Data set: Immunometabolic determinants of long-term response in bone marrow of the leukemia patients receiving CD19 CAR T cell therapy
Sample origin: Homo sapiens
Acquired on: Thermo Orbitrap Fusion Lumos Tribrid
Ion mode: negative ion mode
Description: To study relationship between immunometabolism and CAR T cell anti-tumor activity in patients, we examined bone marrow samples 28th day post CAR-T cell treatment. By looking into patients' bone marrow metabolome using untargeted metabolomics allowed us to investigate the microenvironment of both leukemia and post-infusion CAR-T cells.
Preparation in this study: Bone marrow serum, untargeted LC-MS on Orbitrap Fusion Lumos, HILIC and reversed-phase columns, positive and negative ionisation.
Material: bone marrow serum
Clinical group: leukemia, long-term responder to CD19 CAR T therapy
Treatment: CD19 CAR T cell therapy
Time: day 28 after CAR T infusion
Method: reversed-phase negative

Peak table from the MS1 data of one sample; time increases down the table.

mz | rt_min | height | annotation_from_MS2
468.9929 | 12.64 | 1.5e6 |
389.0048 | 12.64 | 1.5e6 |
297.1531 | 12.65 | 3.7e6 | C16H25O3S-
505.0113 | 12.65 | 2.3e6 |
473.0048 | 12.65 | 2.2e6 |
515.0148 | 12.65 | 2.0e6 |
500.9994 | 12.65 | 1.9e6 |
440.9987 | 12.65 | 1.9e6 |
533.0056 | 12.65 | 1.8e6 |
519.0267 | 12.65 | 1.7e6 |
406.9958 | 12.65 | 1.6e6 |
416.9994 | 12.65 | 1.5e6 |
543.0093 | 12.65 | 1.3e6 |
601.0304 | 12.65 | 1.3e6 |
495.0085 | 12.65 | 1.3e6 |
471.0086 | 12.66 | 2.0e6 |
537.0175 | 12.66 | 1.9e6 |
466.9965 | 12.66 | 1.5e6 |
511.0026 | 12.66 | 1.4e6 |
485.0245 | 12.66 | 1.3e6 |
325.1844 | 12.67 | 4.6e6 | C18H29O3S-
439.0023 | 12.67 | 2.1e6 |
565.0118 | 12.67 | 1.9e6 |
547.0214 | 12.67 | 1.7e6 |
513.0186 | 12.67 | 1.4e6 |
551.0334 | 12.67 | 1.4e6 |
445.0117 | 12.67 | 1.3e6 |
458.9897 | 12.67 | 1.2e6 |
483.0086 | 12.68 | 2.2e6 |
481.0123 | 12.68 | 1.7e6 |
512.2687 | 12.70 | 5.8e6 |
534.2508 | 12.70 | 1.8e6 |
569.0239 | 12.70 | 1.7e6 |
386.9893 | 12.70 | 1.3e6 |
434.9902 | 12.70 | 1.2e6 |
503.0152 | 12.71 | 1.7e6 |
595.4948 | 12.74 | 1.8e6 |
579.0278 | 12.75 | 1.4e6 |
555.0082 | 12.84 | 1.7e6 |
499.0030 | 12.84 | 1.6e6 |
545.0253 | 12.84 | 1.3e6 |
395.1899 | 12.85 | 2.5e6 |
521.0058 | 12.85 | 1.6e6 |
553.0125 | 12.85 | 1.5e6 |
619.0209 | 12.85 | 1.5e6 |
583.0025 | 12.85 | 1.4e6 |
456.9932 | 12.85 | 1.4e6 |
311.1689 | 12.85 | 1.3e6 |
633.0362 | 12.85 | 1.3e6 |
517.0116 | 12.85 | 1.2e6 |
661.0307 | 12.85 | 1.2e6 |
629.0248 | 12.87 | 1.4e6 |
597.0186 | 12.88 | 1.8e6 |
587.0147 | 12.88 | 1.7e6 |
512.9991 | 12.88 | 1.3e6 |
531.0093 | 12.89 | 1.7e6 |
488.9994 | 12.89 | 1.5e6 |
679.0211 | 12.89 | 1.3e6 |
523.0019 | 12.90 | 1.8e6 |
490.9956 | 12.90 | 1.5e6 |
613.0135 | 12.90 | 1.4e6 |
581.0065 | 12.90 | 1.3e6 |
112.9856 | 12.91 | 1.1e7 |
297.1531 | 12.91 | 6.2e6 | C16H25O3S-
369.1740 | 12.91 | 3.8e6 |
615.0090 | 12.91 | 1.7e6 |
563.0157 | 12.91 | 1.5e6 |
549.0000 | 12.91 | 1.5e6 |
550.9962 | 12.91 | 1.4e6 |
647.0154 | 12.91 | 1.4e6 |
144.9918 | 12.91 | 1.3e6 |
637.0120 | 12.92 | 1.3e6 |
328.9038 | 12.95 | 1.4e6 |
476.8346 | 12.95 | 1.3e6 |
408.8473 | 12.96 | 1.4e6 |
478.8305 | 12.96 | 1.3e6 |
340.8596 | 12.97 | 2.0e7 |
558.7735 | 12.97 | 1.8e6 |
483.7755 | 12.97 | 1.2e6 |
488.7903 | 12.98 | 6.9e6 |
192.9288 | 12.98 | 6.3e6 |
344.8517 | 12.98 | 5.1e6 |
148.9188 | 12.98 | 2.3e6 |
148.9390 | 12.98 | 2.1e6 |
636.7214 | 12.98 | 2.0e6 |
146.9234 | 12.99 | 5.5e6 |
637.7196 | 12.99 | 5.1e6 |
102.9335 | 12.99 | 3.9e6 |
104.9290 | 12.99 | 1.5e6 |
490.7863 | 13.00 | 2.0e7 |
491.7843 | 13.00 | 1.6e7 |
489.7884 | 13.00 | 1.5e7 |
639.7157 | 13.00 | 9.4e6 |
492.7824 | 13.00 | 9.3e6 |
638.7176 | 13.00 | 8.6e6 |
640.7138 | 13.00 | 7.7e6 |
641.7122 | 13.00 | 5.2e6 |
788.6443 | 13.00 | 4.6e6 |
787.6460 | 13.00 | 4.5e6 |
786.6479 | 13.00 | 3.2e6 |
345.8504 | 13.00 | 2.0e6 |
338.8585 | 13.00 | 1.9e6 |
785.6499 | 13.00 | 1.5e6 |
343.8531 | 13.01 | 1.4e7 |
297.8677 | 13.01 | 3.2e6 |
713.6456 | 13.01 | 1.3e6 |
715.6418 | 13.01 | 1.3e6 |
714.6437 | 13.02 | 1.6e6 |
342.8553 | 13.03 | 4.8e7 |
341.8575 | 13.03 | 3.6e7 |
147.9212 | 13.03 | 8.2e6 |
193.9267 | 13.03 | 8.1e6 |
149.9369 | 13.03 | 7.4e6 |
339.8560 | 13.03 | 2.4e6 |
564.7165 | 13.03 | 1.8e6 |
298.8655 | 13.04 | 5.6e6 |
565.7143 | 13.04 | 3.0e6 |
566.7124 | 13.04 | 2.6e6 |
103.9314 | 13.04 | 1.6e6 |
332.8267 | 13.05 | 1.9e6 |
307.9074 | 13.05 | 1.8e6 |
472.8136 | 13.09 | 1.8e6 |
471.8157 | 13.09 | 1.6e6 |
393.8358 | 13.09 | 1.6e6 |
392.8378 | 13.10 | 4.4e6 |
323.8849 | 13.10 | 3.2e6 |
391.8398 | 13.10 | 2.9e6 |
792.1842 | 13.10 | 2.2e6 |
322.8870 | 13.10 | 1.7e6 |
346.8321 | 13.10 | 1.7e6 |
174.9561 | 13.11 | 6.0e6 |
791.1856 | 13.11 | 2.1e6 |
689.2613 | 13.15 | 5.3e6 |
688.2621 | 13.15 | 4.6e6 |
643.2551 | 13.15 | 2.3e6 |
670.2896 | 13.15 | 1.3e6 |
540.3310 | 13.16 | 1.8e8 |
1035.6636 | 13.16 | 8.4e6 |
802.5607 | 13.16 | 5.3e6 |
804.5753 | 13.16 | 4.2e6 |
830.5915 | 13.16 | 3.1e6 | PC 36:2, C44H84NO8P [M+HCOO]-
828.5765 | 13.16 | 2.2e6 |
543.3391 | 13.16 | 1.6e6 |
854.5917 | 13.16 | 1.5e6 | PC 38:4, C46H84NO8P [M+HCOO]-
255.2329 | 13.18 | 1.6e6 |
480.3097 | 13.19 | 5.6e7 | C23H47NO7P-
542.3364 | 13.19 | 1.1e7 |
540.2823 | 13.19 | 1.4e6 |
231.9317 | 13.20 | 3.8e6 |
608.3190 | 13.22 | 3.8e6 |
745.5515 | 13.22 | 1.2e6 | SM 34:2;O2, C39H77N2O6P [M+HCOO]-
530.3026 | 13.23 | 2.4e6 |
230.9559 | 13.31 | 2.2e6 |
566.3463 | 13.35 | 2.7e7 | LPC 18:1, C26H52NO7P [M+HCOO]-
506.3251 | 13.35 | 7.2e6 |
132.8678 | 13.35 | 1.8e6 |
180.9735 | 13.37 | 5.2e6 |
154.9742 | 13.39 | 3.2e6 |
132.8678 | 13.42 | 2.4e6 |
239.9030 | 13.44 | 1.7e6 |
206.9726 | 13.46 | 2.1e6 |
235.9261 | 13.47 | 1.2e7 |
190.9285 | 13.47 | 5.9e6 |
146.9386 | 13.47 | 4.8e6 |
336.8589 | 13.47 | 2.2e6 |
102.9488 | 13.47 | 1.6e6 |
307.8561 | 13.48 | 3.0e6 |
134.8653 | 13.48 | 2.1e6 |
352.8537 | 13.53 | 1.6e6 |
145.9308 | 13.54 | 2.6e6 |
225.8974 | 13.58 | 2.6e6 |
215.8684 | 13.59 | 1.8e6 |
129.9364 | 13.62 | 2.3e6 |
173.9262 | 13.64 | 1.7e6 |
119.9075 | 13.64 | 1.3e6 |
116.9284 | 13.73 | 6.5e7 |
117.9284 | 13.76 | 7.7e6 |
197.8080 | 13.79 | 1.4e7 |
195.8111 | 13.79 | 1.2e7 |
205.8397 | 13.79 | 4.2e6 |
207.8367 | 13.79 | 4.0e6 |
201.8021 | 13.79 | 1.5e6 |
209.8338 | 13.79 | 1.3e6 |
118.9267 | 13.80 | 2.4e6 |
297.7335 | 13.80 | 1.4e6 |
116.9324 | 13.80 | 1.3e6 |
134.8947 | 13.83 | 3.9e6 |
116.9284 | 13.84 | 1.1e8 |
216.8537 | 13.84 | 1.5e7 |
117.9282 | 13.84 | 1.2e7 |
114.9343 | 13.84 | 5.1e6 |
261.8509 | 13.84 | 4.2e6 |
316.7790 | 13.84 | 3.5e6 |
217.8539 | 13.84 | 3.2e6 |
256.8464 | 13.84 | 1.8e6 |
200.8589 | 13.84 | 1.7e6 |
287.7759 | 13.84 | 1.6e6 |
214.8594 | 13.84 | 1.5e6 |
199.8510 | 13.84 | 1.3e6 |
387.7013 | 13.84 | 1.3e6 |
100.9336 | 13.85 | 4.3e6 |
144.9235 | 13.85 | 3.7e6 |
132.9234 | 13.85 | 2.7e6 |
115.9210 | 13.86 | 5.3e6 |
117.9284 | 13.89 | 1.1e7 |
129.9364 | 13.92 | 1.6e6 |
352.8537 | 13.95 | 1.7e6 |
239.9031 | 14.00 | 1.3e6 |
225.8974 | 14.01 | 1.6e6 |
207.9312 | 14.02 | 2.3e6 |
172.9372 | 14.46 | 1.6e6 |
170.9416 | 14.82 | 1.6e6 |
198.9364 | 14.83 | 9.2e6 |
112.9857 | 14.91 | 1.2e6 |
